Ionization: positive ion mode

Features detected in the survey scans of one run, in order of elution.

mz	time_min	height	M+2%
431.709	3.24	1.1e4	-
738.905	3.24	2.9e3	-
375.136	3.24	9.8e3	-
645.594	3.25	7.0e3	-
645.345	3.25	5.6e3	-
545.556	3.25	4.1e3	-
134.071	3.25	3.1e3	-
860.784	3.25	3.0e3	-
739.424	3.25	3.0e3	-
450.040	3.25	2.2e4	-
957.004	3.25	7.9e3	-
957.141	3.25	7.5e3	-
411.003	3.25	6.8e3	-
957.421	3.25	4.8e3	-
367.041	3.25	4.2e3	-
545.308	3.25	4.0e3	-
860.449	3.25	3.9e3	-
727.072	3.25	3.8e3	-
580.134	3.25	3.6e3	-
174.126	3.25	2.8e3	-
957.722	3.25	2.8e3	-
215.049	3.26	1.6e4	-
472.020	3.26	1.0e4	-
695.762	3.26	6.7e3	-
695.961	3.26	6.3e3	-
957.292	3.26	6.1e3	-
957.573	3.26	3.7e3	-
579.967	3.26	3.7e3	-
695.559	3.26	3.4e3	-
633.335	3.26	3.4e3	-
232.169	3.26	3.3e3	-
696.361	3.26	3.0e3	-
259.203	3.26	1.6e4	-
622.349	3.26	6.3e3	-
696.157	3.26	4.7e3	-
185.022	3.26	3.2e3	-
580.309	3.27	3.2e3	-
983.437	3.27	6.4e3	-
666.346	3.27	5.1e3	-
567.297	3.27	3.9e3	-
983.719	3.28	9.7e3	-
983.866	3.28	9.5e3	-
983.579	3.28	8.5e3	-
984.008	3.28	8.1e3	-
984.154	3.28	6.4e3	-
983.289	3.28	3.1e3	-
861.129	3.28	2.8e3	-
149.045	3.28	2.8e3	-
793.433	3.29	4.9e3	-
631.342	3.29	4.8e3	-
256.168	3.29	3.8e3	-
126.994	3.29	3.3e3	-
631.087	3.29	3.0e3	-
203.063	3.30	8.3e3	-
299.109	3.30	2.0e4	-
940.430	3.30	4.4e3	-
134.116	3.30	3.2e3	-
940.566	3.30	3.0e3	-
666.857	3.31	5.7e3	-
766.935	3.32	1.4e4	-
905.917	3.32	1.2e4	-
906.099	3.32	1.1e4	-
996.507	3.32	7.7e3	-
952.409	3.32	2.1e4	-
766.778	3.32	2.0e4	-
712.011	3.32	1.7e4	-
712.152	3.32	1.5e4	-
940.290	3.32	7.3e3	-
996.810	3.32	4.9e3	-
831.012	3.32	3.7e3	-
726.730	3.32	3.3e3	-
781.615	3.32	3.1e3	-
714.983	3.33	2.0e4	-
659.754	3.33	1.7e4	-
659.904	3.33	1.6e4	-
712.084	3.33	1.5e4	-
769.522	3.33	1.4e4	-
939.849	3.33	1.2e4	-
651.059	3.33	1.2e4	-
712.228	3.33	1.1e4	-
664.611	3.33	9.7e3	-
996.411	3.33	8.1e3	-
906.282	3.33	6.2e3	-
712.370	3.33	5.9e3	-
953.191	3.33	5.5e3	-
726.618	3.33	3.9e3	-
612.768	3.33	3.2e3	-
726.847	3.33	3.0e3	-
955.185	3.33	3.0e3	-
953.303	3.33	2.7e3	-
247.086	3.33	2.2e4	-
846.070	3.33	2.2e4	-
845.968	3.33	2.0e4	-
705.396	3.33	1.9e4	-
846.170	3.33	1.6e4	-
830.507	3.33	1.6e4	-
830.674	3.33	1.4e4	-
846.270	3.33	1.3e4	-
939.739	3.33	9.1e3	-
996.615	3.33	8.1e3	-
712.294	3.33	7.6e3	-
705.560	3.33	6.8e3	-
783.062	3.33	5.6e3	-
956.739	3.33	5.3e3	-
957.081	3.33	4.2e3	-
264.075	3.33	3.9e3	-
705.724	3.33	3.8e3	-
858.072	3.33	3.6e3	-
759.563	3.33	3.5e3	-
954.964	3.33	3.2e3	-
906.467	3.33	3.0e3	-
717.890	3.33	2.9e3	-
846.373	3.34	7.5e3	-
861.267	3.34	6.4e3	-
956.628	3.34	4.3e3	-
783.245	3.34	3.9e3	-
849.859	3.34	3.8e3	-
955.076	3.34	3.5e3	-
689.354	3.34	2.8e3	-
857.875	3.34	1.0e4	-
255.942	3.34	9.8e3	-
956.852	3.34	5.5e3	-
780.162	3.34	4.2e3	-
772.874	3.34	2.7e3	-
628.382	3.35	3.1e3	-
717.807	3.35	3.1e3	-
714.896	3.35	2.1e4	-
952.852	3.35	1.8e4	-
240.150	3.35	1.5e4	-
952.965	3.35	1.3e4	-
940.183	3.35	7.6e3	-
956.963	3.35	4.4e3	-
257.979	3.35	3.2e3	-
516.295	3.35	3.1e3	-
846.573	3.35	2.8e3	-
857.775	3.36	1.8e4	-
940.072	3.36	1.0e4	-
953.076	3.36	8.5e3	-
738.142	3.36	5.2e3	-
370.504	3.36	3.9e3	-
737.889	3.36	3.6e3	-
859.865	3.36	3.1e3	-
563.766	3.36	6.6e3	-
724.988	3.36	3.9e3	-
942.402	3.37	3.8e3	-
998.693	3.37	5.5e3	-
760.582	3.38	3.4e3	-
694.418	3.38	3.8e3	-
697.336	3.38	3.6e3	-
694.910	3.38	2.8e3	-
341.132	3.38	2.8e3	-
830.674	3.39	5.1e3	-
566.563	3.39	3.4e3	-
830.843	3.39	2.9e3	-
298.044	3.39	2.9e3	-
991.506	3.39	2.1e4	-
672.409	3.40	3.4e3	-
932.178	3.40	2.9e3	-
218.977	3.40	2.9e3	-
881.227	3.41	1.8e4	-
991.694	3.41	8.8e3	-
834.845	3.41	5.7e3	-
991.821	3.41	5.0e3	-
997.505	3.41	4.7e3	-
932.059	3.41	3.5e3	-
268.087	3.41	3.3e3	-
933.358	3.41	1.0e4	-
993.748	3.41	4.2e3	-
835.113	3.41	3.1e3	-
834.950	3.42	6.5e3	-
817.426	3.42	4.5e3	-
817.573	3.42	3.1e3	-
708.502	3.42	2.8e3	-
409.119	3.42	6.3e3	-
387.339	3.42	3.7e3	-
916.367	3.42	3.3e3	-
356.094	3.42	3.1e3	-
910.906	3.42	2.9e3	-
150.035	3.42	2.8e3	-
203.063	3.43	1.1e4	-
388.694	3.43	3.5e3	-
965.756	3.43	2.8e3	-
873.942	3.44	4.0e3	-
218.974	3.44	3.0e3	-
842.802	3.44	2.8e3	-
401.152	3.44	1.8e4	-
718.917	3.44	2.7e3	-
716.429	3.45	3.5e3	-
257.975	3.45	3.4e3	-
760.591	3.45	4.6e3	-
257.979	3.45	3.2e3	-
545.643	3.46	3.1e3	-
678.749	3.46	4.5e3	-
724.002	3.47	8.6e3	-
215.092	3.47	3.9e3	-
759.565	3.47	3.0e3	-
723.873	3.47	1.6e4	-
834.998	3.47	1.6e4	-
835.152	3.47	1.3e4	-
835.307	3.47	6.9e3	-
724.134	3.47	4.5e3	-
779.712	3.47	3.4e3	-
229.139	3.48	1.0e4	-
986.721	3.48	3.4e3	-
837.990	3.48	2.8e3	-
904.584	3.48	7.5e3	-
304.244	3.48	6.4e3	-
239.966	3.48	6.2e3	-
262.073	3.49	8.1e3	-
284.057	3.49	7.4e3	-
359.104	3.49	4.2e3	-
298.039	3.49	3.2e3	-
687.711	3.49	4.1e3	-
825.050	3.49	3.1e3	-
825.248	3.49	2.7e3	-
687.543	3.50	3.6e3	-
255.945	3.50	1.1e4	-
331.209	3.50	8.1e3	-
98.983	3.51	3.5e3	-
231.907	3.52	6.4e3	-
101.950	3.52	5.2e3	-
81.520	3.52	1.1e4	-
90.526	3.52	3.8e3	-
126.989	3.52	3.3e3	-
690.048	3.53	3.3e3	-
689.877	3.53	3.1e3	-
827.855	3.53	3.0e3	-
369.111	3.53	5.3e3	-
520.248	3.53	5.1e3	-
218.974	3.53	3.1e3	-
882.887	3.54	3.7e3	-
193.132	3.54	6.2e3	-
807.482	3.54	3.0e3	-
544.028	3.55	7.7e3	-
725.030	3.55	6.1e3	-
543.776	3.55	6.6e3	-
719.376	3.55	3.7e3	-
825.046	3.55	3.1e3	-
678.574	3.56	6.3e3	-
678.775	3.56	5.2e3	-
847.960	3.56	4.5e3	-
780.554	3.56	3.1e3	-
648.767	3.56	7.5e3	-
608.303	3.57	4.0e3	-
629.792	3.57	3.5e3	-
704.579	3.57	3.5e3	-
779.407	3.57	4.1e3	-
272.933	3.59	7.1e3	-
257.979	3.59	2.9e3	-
714.855	3.60	2.0e4	-
613.344	3.60	1.6e4	-
255.945	3.60	9.9e3	-
725.842	3.60	6.8e3	-
489.556	3.60	6.3e3	-
733.826	3.60	5.5e3	-
471.581	3.60	5.1e3	-
736.837	3.60	3.5e3	-
717.859	3.61	4.9e3	-
236.168	3.61	4.7e3	-
998.496	3.61	3.2e3	-
780.560	3.61	2.8e3	-
607.551	3.61	3.4e3	-
149.059	3.62	1.2e4	-
295.048	3.62	4.2e3	-
525.052	3.63	7.7e3	-
402.157	3.63	3.8e3	-
380.174	3.63	3.6e3	-
861.423	3.63	1.5e4	-
656.063	3.63	9.0e3	-
655.813	3.63	6.9e3	-
525.252	3.63	6.4e3	-
524.853	3.63	5.1e3	-
312.151	3.63	3.5e3	-
525.452	3.63	3.2e3	-
874.078	3.63	2.8e3	-
861.432	3.64	1.2e4	-
199.188	3.64	3.7e3	-
331.203	3.65	1.6e4	-
371.264	3.65	5.3e3	-
218.151	3.65	4.2e3	-
234.203	3.65	3.5e3	-
177.953	3.67	4.0e3	-
255.942	3.67	9.8e3	-
703.575	3.68	7.6e3	-
257.975	3.68	3.5e3	-
737.391	3.68	3.2e3	-
147.034	3.68	2.9e3	-
725.555	3.70	3.2e3	-
782.561	3.71	3.6e3	-
915.623	3.71	2.8e3	-
780.549	3.71	3.9e3	-
236.999	3.72	4.3e3	-
591.317	3.73	2.3e4	10
126.989	3.73	3.0e3	-
337.225	3.75	1.2e4	-
255.945	3.75	9.3e3	-
298.043	3.75	3.2e3	-
326.083	3.76	8.6e3	-
740.365	3.76	2.9e3	-
239.966	3.76	5.8e3	-
124.086	3.76	4.0e3	-
208.943	3.77	3.9e3	-
185.115	3.77	3.3e3	-
914.297	3.77	6.9e3	-
762.082	3.77	6.6e3	-
761.913	3.78	7.4e3	-
762.242	3.78	4.5e3	-
914.491	3.78	4.4e3	-
861.749	3.78	3.3e3	-
647.073	3.78	2.8e3	-
255.942	3.78	9.6e3	-
914.087	3.78	7.1e3	-
342.263	3.78	4.1e3	-
808.572	3.78	3.3e3	-
385.147	3.79	2.2e4	-
141.000	3.79	6.1e3	-
762.592	3.79	3.4e3	-
204.173	3.82	4.1e3	-
676.798	3.83	9.2e3	-
387.137	3.83	6.4e3	-
658.325	3.83	4.2e3	-
732.551	3.83	3.3e3	-
669.311	3.83	2.7e3	-
315.176	3.84	2.8e3	-
239.966	3.84	5.5e3	-
950.482	3.85	1.0e4	-
361.201	3.85	4.9e3	-
398.761	3.85	4.6e3	-
167.085	3.86	2.1e4	-
950.639	3.86	8.8e3	-
152.059	3.86	3.6e3	-
950.865	3.87	5.8e3	-
858.085	3.87	4.0e3	-
916.989	3.89	5.1e3	-
879.397	3.89	2.7e3	-
399.769	3.90	5.0e3	-
165.045	3.90	4.4e3	-
255.942	3.91	6.7e3	-
834.445	3.93	8.1e3	-
960.451	3.93	1.2e4	-
834.373	3.93	8.2e3	-
758.568	3.94	1.6e4	-
786.612	3.94	8.9e3	-
774.987	3.94	7.1e3	-
924.852	3.94	4.2e3	-
239.962	3.94	3.9e3	-
782.564	3.94	9.5e3	-
780.550	3.94	6.5e3	-
784.579	3.94	5.8e3	-
962.661	3.94	5.7e3	-
775.132	3.95	4.4e3	-
760.584	3.95	2.0e4	-
758.400	3.95	1.3e4	-
842.729	3.95	6.4e3	-
759.710	3.95	4.9e3	-
606.008	3.96	9.4e3	-
759.911	3.96	6.4e3	-
832.460	3.96	6.1e3	-
678.054	3.96	5.1e3	-
832.219	3.96	4.0e3	-
946.627	3.96	1.6e4	-
786.599	3.96	7.9e3	-
690.369	3.96	7.7e3	-
829.554	3.96	6.2e3	-
891.065	3.97	1.5e4	-
881.722	3.97	7.2e3	-
740.080	3.97	7.0e3	-
739.963	3.97	6.8e3	-
832.335	3.97	6.5e3	-
739.859	3.97	6.4e3	-
606.249	3.97	5.0e3	-
723.192	3.97	1.3e4	-
759.561	3.97	9.8e3	-
829.738	3.97	6.7e3	-
948.688	3.98	4.3e3	-
760.751	3.99	5.0e3	-
272.936	3.99	4.3e3	-
255.942	4.00	6.4e3	-
832.603	4.00	4.6e3	-
882.303	4.01	1.4e4	-
844.448	4.01	4.4e3	-
231.908	4.01	7.4e3	-
836.338	4.02	1.1e4	-
690.106	4.02	6.4e3	-
783.586	4.02	5.6e3	-
802.266	4.02	5.5e3	-
882.467	4.03	2.1e4	-
882.580	4.03	1.8e4	-
794.522	4.03	1.4e4	-
934.618	4.03	7.2e3	-
837.231	4.03	5.2e3	-
832.726	4.03	4.4e3	-
239.966	4.03	4.0e3	-
657.237	4.03	3.2e3	-
723.383	4.03	6.6e3	-
796.123	4.03	5.7e3	-
844.606	4.03	4.6e3	-
838.179	4.03	3.8e3	-
940.307	4.04	5.2e3	-
890.826	4.04	1.4e4	-
